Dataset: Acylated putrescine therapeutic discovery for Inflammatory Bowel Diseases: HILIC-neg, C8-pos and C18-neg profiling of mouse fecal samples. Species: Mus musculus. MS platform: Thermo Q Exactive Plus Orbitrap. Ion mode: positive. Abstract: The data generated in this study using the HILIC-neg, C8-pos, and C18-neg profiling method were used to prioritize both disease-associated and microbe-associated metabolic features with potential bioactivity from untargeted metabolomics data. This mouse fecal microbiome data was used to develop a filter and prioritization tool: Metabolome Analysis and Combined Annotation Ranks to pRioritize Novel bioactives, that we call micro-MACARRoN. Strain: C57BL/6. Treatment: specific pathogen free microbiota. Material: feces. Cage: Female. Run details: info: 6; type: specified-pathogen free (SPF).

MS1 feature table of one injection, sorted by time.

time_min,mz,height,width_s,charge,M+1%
5.14,499.023,4.1e5,5,-,-
5.14,740.020,4.0e5,5,-,-
5.15,718.006,6.1e5,6,1,23
5.15,484.348,5.7e5,5,-,-
5.15,513.699,3.8e5,4,3,73
5.15,771.020,3.0e5,6,-,-
5.15,449.302,5.9e5,5,1,31
5.15,662.372,4.3e5,5,1,42
5.15,470.007,3.2e5,5,-,-
5.16,480.404,4.9e5,4,1,27
5.16,695.491,1.3e6,6,1,39
5.16,652.469,5.7e5,5,-,-
5.16,448.354,3.5e5,4,-,-
5.16,717.504,8.5e5,6,-,-
5.16,501.298,6.9e5,4,1,32
5.16,499.358,3.4e5,5,3,73
5.17,469.672,4.5e5,4,-,-
5.17,463.282,3.9e5,7,-,-
5.17,331.300,3.8e5,1,-,-
5.17,673.478,1.6e6,5,2,76
5.17,466.389,1.3e6,5,1,27
5.17,379.262,1.3e6,3,1,20
5.17,629.452,9.9e5,6,2,81
5.17,695.993,9.6e5,6,-,-
5.17,441.299,8.5e5,8,-,-
5.17,739.517,6.6e5,5,-,-
5.17,397.273,3.9e5,4,-,-
5.17,476.410,3.5e5,3,-,-
5.18,407.315,1.7e6,4,1,32
5.18,709.539,1.1e6,3,1,50
5.18,483.224,7.5e5,2,1,24
5.18,485.271,6.2e5,1,-,-
5.18,534.031,5.5e5,4,1,17
5.18,401.341,5.4e5,3,-,-
5.18,548.707,5.0e5,3,-,-
5.18,266.172,4.5e5,6,-,-
5.18,403.281,4.4e5,3,-,-
5.18,484.682,4.4e5,5,-,-
5.18,718.507,3.7e5,5,-,-
5.18,461.304,5.6e5,3,-,-
5.19,700.589,1.3e6,2,1,38
5.19,480.317,9.9e5,2,-,-
5.19,371.295,6.9e5,3,-,-
5.19,665.462,5.2e5,2,-,-
5.19,607.439,4.2e5,3,2,57
5.19,543.030,3.7e5,2,3,79
5.19,787.605,3.6e5,2,-,-
5.19,528.356,3.3e5,4,3,102
5.19,496.342,3.2e5,2,-,-
5.19,421.253,1.2e6,3,1,22
5.19,387.326,1.1e6,5,-,-
5.19,479.316,7.0e5,3,-,-
5.19,381.300,6.7e5,2,-,-
5.19,630.455,5.2e5,1,-,-
5.19,439.284,3.2e5,7,-,-
5.19,699.592,3.1e5,3,-,-
5.20,417.335,5.6e5,3,-,-
5.20,482.360,4.5e5,2,-,-
5.20,585.426,3.2e5,5,-,-
5.20,534.366,6.8e5,1,-,-
5.20,444.347,5.7e5,3,-,-
5.20,410.313,3.8e5,3,-,-
5.20,760.532,3.6e5,2,-,-
5.20,549.042,4.7e5,3,-,-
5.22,439.301,8.1e5,3,-,-
5.22,1029.793,7.9e5,3,-,-
5.22,413.306,6.2e5,2,-,-
5.22,707.502,1.2e6,6,-,-
5.22,689.583,7.8e5,4,-,-
5.23,443.315,9.6e5,2,-,-
5.23,437.362,9.0e5,2,-,-
5.24,735.483,1.1e6,2,-,-
5.24,651.535,1.6e6,3,1,43
5.24,1037.773,1.8e6,2,-,-
5.24,759.529,1.7e6,3,-,-
5.24,712.513,1.4e6,5,-,-
5.24,669.546,7.3e5,6,-,-
5.24,714.471,6.8e5,3,-,-
5.25,526.314,1.6e6,2,-,-
5.25,685.029,1.4e6,2,-,-
5.25,762.503,1.1e6,3,-,-
5.25,637.304,1.3e6,3,-,-
5.26,429.252,1.5e6,9,-,-
5.26,357.280,1.2e6,11,-,-
5.27,289.274,8.1e5,5,-,-
5.28,313.298,1.5e6,2,-,-
5.28,409.309,1.2e6,4,-,-
5.28,1043.788,9.1e5,7,-,-
5.28,443.315,8.0e5,1,-,-
5.28,533.027,7.9e5,2,-,-
5.28,413.306,5.5e5,3,-,-
5.28,444.347,4.2e5,2,-,-
5.29,539.038,5.4e5,3,-,-
5.29,416.240,5.0e5,4,-,-
5.29,289.293,4.0e5,34,-,-
5.30,371.295,6.3e5,5,-,-
5.30,489.020,5.3e5,5,-,-
5.30,799.539,5.0e5,4,-,-
5.30,709.508,4.9e5,4,-,-
5.30,421.253,1.3e6,3,-,-
